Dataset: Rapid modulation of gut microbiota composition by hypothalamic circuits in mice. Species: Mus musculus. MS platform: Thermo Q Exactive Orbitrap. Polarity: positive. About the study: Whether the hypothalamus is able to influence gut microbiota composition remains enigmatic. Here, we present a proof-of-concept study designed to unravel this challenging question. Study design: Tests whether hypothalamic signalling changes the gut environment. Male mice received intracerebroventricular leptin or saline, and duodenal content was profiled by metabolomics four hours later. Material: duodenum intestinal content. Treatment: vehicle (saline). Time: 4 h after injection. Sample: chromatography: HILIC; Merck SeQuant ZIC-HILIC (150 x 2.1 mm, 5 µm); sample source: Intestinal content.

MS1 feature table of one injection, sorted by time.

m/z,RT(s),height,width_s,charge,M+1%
170.0812,838,4.6e4,19,-,-
104.0708,841,7.8e5,26,-,-
303.1448,841,5.0e5,13,-,-
340.1975,841,3.7e5,16,-,-
245.1857,841,3.1e5,13,-,-
114.0558,841,1.0e5,35,-,-
123.0988,841,4.0e4,23,-,-
100.0757,844,1.7e6,42,-,-
425.2504,844,4.7e5,16,-,-
430.7403,844,1.2e5,13,-,-
90.9767,844,9.9e4,48,-,-
513.3391,844,8.7e4,16,-,-
142.0264,844,7.2e4,80,-,-
419.1879,844,6.9e4,13,-,-
411.2344,844,5.9e4,32,-,-
139.9879,844,4.6e4,51,-,-
159.1240,844,4.4e4,141,-,-
359.2649,847,1.1e6,29,1,18
72.0809,847,5.5e5,96,-,-
334.6625,847,3.6e5,13,-,-
391.2369,847,3.2e5,16,-,-
534.3033,847,1.3e5,13,-,-
462.2738,847,1.1e5,13,-,-
668.3184,847,9.7e4,13,-,-
348.0700,847,8.9e4,74,-,-
531.3493,847,8.5e4,16,-,-
405.2275,847,7.1e4,19,-,-
441.2454,847,7.0e4,32,-,-
199.9753,847,5.2e4,32,-,-
351.1506,847,4.8e4,19,-,-
115.0502,847,4.6e4,58,-,-
149.0711,847,4.4e4,39,-,-
87.0553,847,3.8e4,42,-,-
118.0818,847,3.7e4,32,-,-
220.0927,851,2.2e5,13,-,-
614.8428,851,2.0e5,13,2,75
456.2928,851,1.5e5,23,-,-
231.1701,851,7.3e4,51,-,-
404.1929,851,7.2e4,19,-,-
89.0791,851,4.0e4,29,-,-
99.0424,851,3.5e4,26,-,-
114.0346,854,2.4e5,45,-,-
417.2452,854,1.5e5,16,-,-
460.3129,854,1.0e5,35,-,-
614.3875,854,8.8e4,13,-,-
114.0318,854,5.8e4,23,-,-
154.9901,854,3.4e4,48,-,-
136.0482,857,8.0e5,61,1,6
301.1868,857,5.9e5,13,-,-
370.2081,857,2.1e5,16,-,-
460.2667,857,1.5e5,13,-,-
632.3400,857,1.3e5,16,-,-
482.2720,857,1.1e5,13,-,-
152.0221,857,9.8e4,83,-,-
486.3040,857,9.5e4,22,-,-
389.2390,857,9.0e4,16,-,-
420.2265,857,7.1e4,13,-,-
209.9460,857,6.8e4,45,-,-
532.2696,857,6.3e4,19,-,-
158.9640,857,6.1e4,32,-,-
378.1616,857,6.0e4,16,-,-
467.2605,857,5.8e4,19,-,-
442.2765,857,4.8e4,29,-,-
142.9480,857,4.7e4,45,-,-
397.2189,857,4.3e4,22,-,-
342.1557,860,3.6e5,16,-,-
107.9669,860,1.9e5,48,-,-
474.3033,860,1.6e5,13,-,-
114.0911,860,1.3e5,48,-,-
81.9879,860,8.6e4,90,-,-
123.0997,860,6.6e4,35,-,-
114.0535,860,5.2e4,32,-,-
123.9408,860,4.7e4,42,-,-
269.1606,863,1.3e6,16,-,-
533.3293,863,4.1e5,13,-,-
373.2554,863,3.4e5,13,-,-
379.2049,863,2.5e5,13,-,-
331.2337,863,1.1e5,29,-,-
427.2608,863,1.0e5,13,-,-
274.2122,863,9.5e4,13,-,-
446.2969,863,6.1e4,32,-,-
379.2325,863,3.9e4,13,-,-
137.0458,867,1.5e6,64,-,-
340.1976,867,3.6e5,16,-,-
354.2133,867,2.1e5,13,-,-
414.2710,867,7.0e4,22,-,-
217.1545,867,6.2e4,112,-,-
242.1497,867,4.0e4,51,-,-
353.2990,867,3.5e4,32,-,-
287.1169,870,1.3e6,16,-,-
359.2399,870,2.9e5,16,-,-
383.2035,870,1.5e5,10,-,-
225.1231,870,8.5e4,19,-,-
241.6579,870,6.9e4,29,-,-
114.0623,873,9.9e5,48,-,-
326.1820,873,2.0e5,16,-,-
294.2536,873,1.3e5,10,-,-
154.0975,873,1.2e5,19,-,-
472.2875,873,7.8e4,13,-,-
84.0663,873,7.7e4,38,-,-
